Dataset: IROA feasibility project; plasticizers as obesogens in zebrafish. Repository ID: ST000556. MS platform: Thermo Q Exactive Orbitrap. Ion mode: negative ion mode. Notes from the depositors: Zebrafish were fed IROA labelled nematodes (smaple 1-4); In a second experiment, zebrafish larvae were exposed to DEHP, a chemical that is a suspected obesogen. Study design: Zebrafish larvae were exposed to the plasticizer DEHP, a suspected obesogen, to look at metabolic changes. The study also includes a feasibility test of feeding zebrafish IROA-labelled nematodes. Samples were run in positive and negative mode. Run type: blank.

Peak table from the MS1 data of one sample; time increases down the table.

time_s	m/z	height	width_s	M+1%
848	247.171	9.8e3	2	-
849	361.205	2.6e4	2	19
849	535.178	5.5e3	2	-
850	299.260	1.5e4	5	-
850	364.877	5.8e3	3	-
850	120.996	1.3e4	3	-
850	143.036	6.8e3	8	-
850	429.193	5.6e3	2	-
850	269.213	4.7e3	2	-
851	92.025	2.4e4	46	-
851	117.020	7.1e3	6	-
851	326.903	7.5e3	13	-
852	249.964	5.4e3	2	-
852	271.228	1.5e4	2	24
852	102.949	8.9e3	11	-
852	212.978	4.7e3	1	-
852	239.059	1.6e4	25	-
852	291.159	7.1e3	4	-
852	220.853	5.3e3	3	-
852	92.025	2.3e4	3	-
853	83.036	8.1e3	46	-
853	646.859	5.0e3	2	-
853	92.007	2.4e4	31	-
853	112.989	1.4e4	5	-
853	178.842	7.0e3	7	-
853	630.886	6.2e3	3	-
854	80.974	1.4e4	41	-
855	265.127	7.3e3	2	-
855	89.024	8.9e3	43	-
856	107.036	7.4e3	3	-
856	109.041	6.9e3	4	-
856	299.260	3.4e4	3	21
856	168.030	4.5e3	6	-
857	339.199	8.0e3	3	20
857	351.221	5.2e3	3	-
858	121.030	7.1e3	8	-
858	235.170	3.3e4	3	19
859	269.213	6.1e3	2	-
859	130.041	9.7e3	3	-
859	107.044	7.8e3	1	-
859	134.036	7.1e3	1	-
859	124.052	5.9e3	5	-
859	122.036	5.8e3	3	-
859	137.986	4.8e3	10	-
860	218.987	5.2e3	2	-
860	893.409	5.1e3	1	-
860	145.051	5.8e3	2	-
861	299.260	2.2e4	3	29
861	119.025	5.6e3	5	-
862	291.160	5.8e3	4	-
863	829.574	5.9e3	7	-
863	854.590	5.0e3	3	-
863	364.878	4.7e3	5	-
863	146.924	4.6e3	3	-
863	120.020	4.5e3	2	-
863	122.000	4.9e3	2	-
863	112.999	1.2e4	2	-
864	91.030	7.7e3	15	-
864	656.883	5.0e3	2	-
865	231.931	6.4e3	4	-
865	112.989	1.1e4	2	-
865	416.895	5.4e3	5	-
867	112.999	1.5e4	5	-
867	87.008	6.6e3	5	-
867	228.902	4.9e3	7	-
867	817.536	4.6e3	3	-
868	124.052	5.9e3	1	-
868	367.248	1.1e4	2	-
868	172.868	7.9e3	6	-
868	80.974	1.4e4	6	-
869	321.210	7.3e3	3	-
869	122.036	6.1e3	1	-
869	157.012	6.6e3	1	-
869	93.008	1.1e4	45	-
870	500.213	5.5e3	2	-
870	818.535	4.6e3	7	-
871	286.944	9.5e3	2	-
871	133.052	6.3e3	1	-
871	288.941	1.1e4	2	-
871	535.179	7.9e3	3	-
871	145.051	7.9e3	5	-
871	124.052	6.6e3	2	-
871	131.036	5.5e3	2	-
871	157.052	4.7e3	2	-
871	176.843	6.2e3	2	-
872	269.213	4.7e3	3	-
872	122.000	4.8e3	2	-
872	91.030	1.1e4	15	-
874	249.186	7.4e3	2	-
874	110.036	7.1e3	1	-
874	107.044	5.6e3	3	-
875	367.247	7.9e3	3	-
876	132.057	7.0e3	4	-
876	134.036	6.3e3	3	-
876	305.176	6.1e3	1	-
876	133.052	5.7e3	3	-
876	124.052	5.0e3	2	-
876	146.924	4.5e3	1	-
876	119.025	6.3e3	4	-
876	122.036	5.8e3	3	-
